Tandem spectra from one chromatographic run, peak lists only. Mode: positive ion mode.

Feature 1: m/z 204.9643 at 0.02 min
Peak m/z,Intensity
192.9646,0.09
191.9730,0.10
191.0562,0.03
190.9956,1.00
190.9560,0.09
186.9995,0.10
186.9656,0.09
186.9316,0.06
177.9568,0.14
177.0099,0.04
176.9796,0.08
175.0009,0.09
172.9847,0.07
172.9453,0.09
164.0403,0.12
163.9768,0.03
163.0022,0.19
158.9964,0.06
154.9354,0.04
149.1311,0.03
144.9923,0.10
121.1021,0.06
102.9701,0.05
98.9861,0.03
95.0862,0.03
84.9595,0.23
62.0212,0.03
52.9839,0.03

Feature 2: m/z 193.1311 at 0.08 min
Peak m/z,Intensity
193.1275,0.52
183.0173,0.35
179.9563,0.24
178.9537,0.98
174.9895,0.45
165.9789,0.21
165.0077,0.77
164.9808,0.95
164.9072,0.20
160.9658,0.18
150.9778,0.18
147.9660,0.31
146.9966,0.38
146.9679,0.59
145.9603,0.13
136.9531,0.26
135.0440,1.00
132.9693,0.56
128.9845,0.19
119.0008,0.14
118.9414,0.21
116.9749,0.33
105.9581,0.13
100.9906,0.35
90.9473,0.31
84.9594,0.71
72.9370,0.18
56.9650,0.14

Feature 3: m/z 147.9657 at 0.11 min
Peak m/z,Intensity
139.0177,0.04
125.0025,0.12
121.9499,0.03
121.0286,0.09
121.0086,0.03
120.9804,0.04
111.0234,0.13
106.9916,0.04
103.9392,0.03
102.9700,0.18
97.0072,0.04
93.0329,0.03
88.9523,0.03
88.0752,0.02
84.9596,1.00
65.0387,0.02

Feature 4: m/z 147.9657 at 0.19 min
Peak m/z,Intensity
139.0190,0.03
130.0856,0.02
130.0282,0.02
125.0018,0.11
121.0266,0.07
120.9804,0.05
111.0230,0.15
106.9919,0.05
103.9396,0.02
102.9700,0.19
97.0077,0.04
92.0499,0.02
88.9525,0.02
88.0754,0.02
84.9596,1.00

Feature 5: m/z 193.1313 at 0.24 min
Peak m/z,Intensity
183.0168,0.30
179.9552,0.17
178.9546,1.00
174.9915,0.24
165.9768,0.20
165.0089,0.59
164.9798,0.76
164.9523,0.14
161.9452,0.12
160.9650,0.21
150.9802,0.17
148.9645,0.17
147.9662,0.17
146.9961,0.29
146.9672,0.49
136.9530,0.20
135.0439,0.94
132.9685,0.50
128.9856,0.11
128.9574,0.13
119.0009,0.12
118.9430,0.14
116.9751,0.22
100.9911,0.29
90.9471,0.25
84.9594,0.60
72.9368,0.11
58.0651,0.13

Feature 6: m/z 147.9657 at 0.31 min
Peak m/z,Intensity
139.0185,0.04
125.0023,0.10
121.9499,0.03
121.0280,0.09
120.9808,0.05
111.0231,0.15
106.9920,0.06
102.9696,0.19
102.0914,0.02
97.0077,0.05
88.9529,0.03
84.9596,1.00
78.9972,0.03
62.9163,0.01
57.9559,0.01

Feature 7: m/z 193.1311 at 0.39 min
Peak m/z,Intensity
183.0181,0.32
179.9548,0.26
178.9526,0.77
177.9599,0.14
174.9907,0.39
165.9772,0.18
165.0094,0.86
164.9797,0.94
160.9663,0.32
150.9772,0.14
148.9896,0.14
147.9668,0.21
146.9967,0.52
146.9679,0.56
136.9533,0.35
135.0435,1.00
132.9726,0.63
128.9858,0.28
123.9685,0.13
119.0018,0.19
118.9447,0.17
116.9760,0.24
105.9582,0.14
100.9912,0.27
90.9476,0.28
84.9596,0.78
72.9372,0.18
56.9649,0.18

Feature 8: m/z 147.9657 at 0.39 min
Peak m/z,Intensity
139.0176,0.02
125.0028,0.10
121.9500,0.02
121.0277,0.08
120.9805,0.05
111.0233,0.14
106.9919,0.04
103.9387,0.03
102.9697,0.19
97.0077,0.05
88.9529,0.02
84.9596,1.00
82.9443,0.01

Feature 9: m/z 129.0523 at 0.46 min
Peak m/z,Intensity
126.0767,0.02
123.0133,0.04
120.0312,0.09
119.0306,1.00
115.0154,0.04
110.9593,0.03
105.0032,0.12
102.9713,0.04
101.0199,0.24
92.9495,0.12
86.9925,0.07
84.9596,0.09
84.0805,0.04
84.0446,0.05
83.0095,0.03
68.9823,0.04
55.0542,0.03

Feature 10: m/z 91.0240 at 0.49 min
Peak m/z,Intensity
91.0270,0.06
89.0086,0.07
77.0085,0.13
72.9371,1.00
70.9980,0.09
58.9975,0.06

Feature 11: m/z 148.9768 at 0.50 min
Peak m/z,Intensity
137.0293,0.06
136.9531,0.02
132.9981,1.00
132.9605,0.02
132.9030,0.05
123.9450,0.03
123.0137,0.12
122.9739,0.06
119.0189,0.27
118.9429,0.03
114.9875,0.11
108.9584,0.02
105.9348,0.04
105.0032,0.61
104.9635,0.14
102.9704,0.02
101.0083,0.04
90.9476,0.09
88.9682,0.02
86.9926,0.36
86.9541,0.02
85.9631,0.06
84.9596,0.09
74.9526,0.02
72.9371,0.04
68.9822,0.17
56.9425,0.02
55.9347,0.02

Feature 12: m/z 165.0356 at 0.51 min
Peak m/z,Intensity
165.0361,0.06
152.0100,0.03
151.0085,0.44
150.9677,0.03
148.0265,0.04
147.0263,0.58
137.0289,0.11
136.9527,0.05
133.9991,0.07
132.9981,1.00
132.9590,0.03
129.0163,0.17
120.0189,0.06
119.0183,0.92
118.9429,0.12
114.9875,0.33
105.0031,0.22
104.9631,0.15
101.0201,0.06
101.0080,0.33
90.9475,0.08
88.9684,0.06
86.9926,0.37
84.9598,0.13
74.9528,0.09
72.9371,0.04
68.9822,0.33
56.9425,0.03

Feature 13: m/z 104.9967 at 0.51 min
Peak m/z,Intensity
87.9936,0.03
86.9925,0.72
69.9831,0.07
68.9821,1.00

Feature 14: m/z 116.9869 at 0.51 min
Peak m/z,Intensity
109.0352,0.02
108.9581,0.02
105.0032,1.00
101.0080,0.06
100.1120,0.04
91.0239,0.05
90.9476,0.09
86.9926,0.52
85.9633,0.02
84.9595,0.02
77.0083,0.01
74.9524,0.02
73.0132,0.02
72.9371,0.06
72.0806,0.02
68.9822,0.31
59.0731,0.05
58.0653,0.04
56.9424,0.04

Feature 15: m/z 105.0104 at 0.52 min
Peak m/z,Intensity
87.9936,0.09
86.9927,1.00
86.9672,0.01
86.9554,0.02
69.9830,0.07
68.9822,0.76

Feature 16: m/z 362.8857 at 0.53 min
Peak m/z,Intensity
226.9511,0.23
158.9639,0.69
90.9765,1.00

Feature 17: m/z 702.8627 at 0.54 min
Peak m/z,Intensity
498.9050,0.01
430.9132,0.11
362.9260,0.28
294.9390,0.07
227.9542,0.02
226.9512,1.00
158.9640,0.45
90.9766,0.41

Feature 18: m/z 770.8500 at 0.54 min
Peak m/z,Intensity
498.9033,0.02
430.9130,0.19
362.9258,0.29
294.9382,0.05
227.9540,0.02
226.9511,1.00
158.9639,0.45
90.9765,0.39

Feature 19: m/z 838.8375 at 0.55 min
Peak m/z,Intensity
566.8829,0.02
498.9001,0.06
431.9139,0.01
430.9129,0.32
362.9256,0.32
294.9384,0.06
227.9541,0.02
226.9510,1.00
158.9639,0.44
90.9765,0.34

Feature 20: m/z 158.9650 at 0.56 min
Peak m/z,Intensity
156.1637,0.01
94.9273,0.01
92.9808,0.16
91.9800,0.91
90.9766,1.00

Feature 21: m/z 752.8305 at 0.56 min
Peak m/z,Intensity
650.8419,0.02
582.8588,0.05
566.8884,0.06
514.8757,0.06
498.9022,0.06
446.8869,0.20
430.9140,0.22
394.8774,0.04
378.9007,0.24
362.9261,0.25
310.9138,0.07
294.9398,0.04
283.0692,0.02
260.8992,0.02
258.8990,0.15
244.9255,0.04
243.9297,0.03
242.9252,1.00
227.9540,0.03
226.9513,0.95
207.9722,0.03
190.9120,0.06
174.9380,0.33
158.9641,0.45
124.9226,0.04
122.9245,0.33
106.9505,0.48
90.9767,0.38

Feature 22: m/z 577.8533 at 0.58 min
Peak m/z,Intensity
543.1488,0.01
542.9263,0.02
518.0315,0.02
482.9698,0.03
460.0705,0.15
446.9940,0.02
430.0652,0.03
425.0087,0.04
400.9788,0.01
345.8609,0.02
343.0240,0.03
341.9290,0.02
341.0291,0.02
299.0428,0.07
287.9910,0.02
286.0647,0.02
285.9948,0.05
285.9041,0.03
285.0658,0.09
284.0726,0.32
283.0693,1.00
261.0880,0.04
260.0271,0.01
228.0376,0.02
199.9920,0.05
169.9860,0.11
168.9642,0.02
164.9301,0.11

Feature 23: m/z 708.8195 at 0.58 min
Peak m/z,Intensity
543.1489,0.04
462.9492,0.02
460.0715,0.02
430.7997,0.02
416.2627,0.02
301.0416,0.04
300.0435,0.03
299.0436,0.39
288.8595,0.03
285.0673,0.08
284.0724,0.12
283.0694,1.00
283.0079,0.02
277.0622,0.07
261.0872,0.15
206.0558,0.04
164.9281,0.06
146.9826,0.02
96.9700,0.02
56.0344,0.01

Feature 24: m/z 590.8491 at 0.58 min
Peak m/z,Intensity
543.1520,0.04
416.1760,0.05
353.0519,0.05
301.0422,0.06
300.0467,0.06
299.0434,0.80
285.0656,0.06
284.0725,0.09
283.0691,1.00
261.0860,0.18
206.0554,0.19
169.9877,0.05
164.9288,0.07
146.9822,0.10
126.1642,0.03

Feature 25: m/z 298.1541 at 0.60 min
Peak m/z,Intensity
298.1573,0.04
273.2962,0.01
239.1599,0.03
239.1060,0.18
199.9895,0.03
178.0096,0.03
164.9288,0.22
136.0615,0.17
80.0348,0.01
60.0807,0.01
60.0558,1.00

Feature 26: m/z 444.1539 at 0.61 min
Peak m/z,Intensity
444.1571,0.02
415.7219,0.03
300.7954,0.02
283.0697,0.03
261.0871,0.03
219.0174,0.02
218.0127,0.03
217.9752,0.03
206.0999,0.02
206.0547,1.00
206.0171,0.02
206.0102,0.03
184.0734,0.17
164.9247,0.04
158.9985,0.03
147.0058,0.03
146.9816,0.27
104.1070,0.03
87.0329,0.02
86.0964,0.04

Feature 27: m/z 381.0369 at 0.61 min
Peak m/z,Intensity
284.0733,0.04
283.0693,1.00
262.0910,0.04
261.0874,0.91
256.0923,0.01
240.1062,0.02
217.9639,0.01
217.9261,0.01
203.0526,0.03
200.9050,0.01
164.9297,0.28
157.1337,0.02
142.9479,0.02
82.9445,0.01

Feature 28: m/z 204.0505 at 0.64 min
Peak m/z,Intensity
188.9217,0.04
187.9155,0.02
170.9123,0.03
147.0391,0.01
146.9816,1.00
146.9548,0.02
146.0805,0.03
90.9475,0.02
86.0962,0.13
80.9477,0.11
55.8984,0.01

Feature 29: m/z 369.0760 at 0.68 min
Peak m/z,Intensity
369.0758,1.00
340.8410,0.02
318.8464,0.05
300.8356,0.04
295.0660,0.08
277.0537,0.06
276.8205,0.03
261.0867,0.09
243.0774,0.10
221.0954,0.10
192.0544,0.02
167.8953,0.01
164.9212,0.06
139.1242,0.02
113.1066,0.02
112.0993,0.06
80.9477,0.03

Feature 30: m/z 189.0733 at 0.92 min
Peak m/z,Intensity
189.0729,1.00
175.9608,0.02
174.9885,0.24
170.9900,0.06
170.9588,0.02
170.9130,0.04
161.9827,0.06
156.9783,0.03
146.9935,0.06
146.9571,0.01
144.9969,0.03
142.9386,0.01
133.9501,0.04
132.9783,0.03
130.9810,0.02
126.0910,0.01
118.9631,0.07
111.0451,0.01
90.9474,0.04
84.9593,0.02
84.0799,0.01
82.9415,0.03
72.9371,0.01
58.9605,0.02

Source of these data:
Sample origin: Mus musculus
MS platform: Q Exactive HF
Material: pancreatic islets
Data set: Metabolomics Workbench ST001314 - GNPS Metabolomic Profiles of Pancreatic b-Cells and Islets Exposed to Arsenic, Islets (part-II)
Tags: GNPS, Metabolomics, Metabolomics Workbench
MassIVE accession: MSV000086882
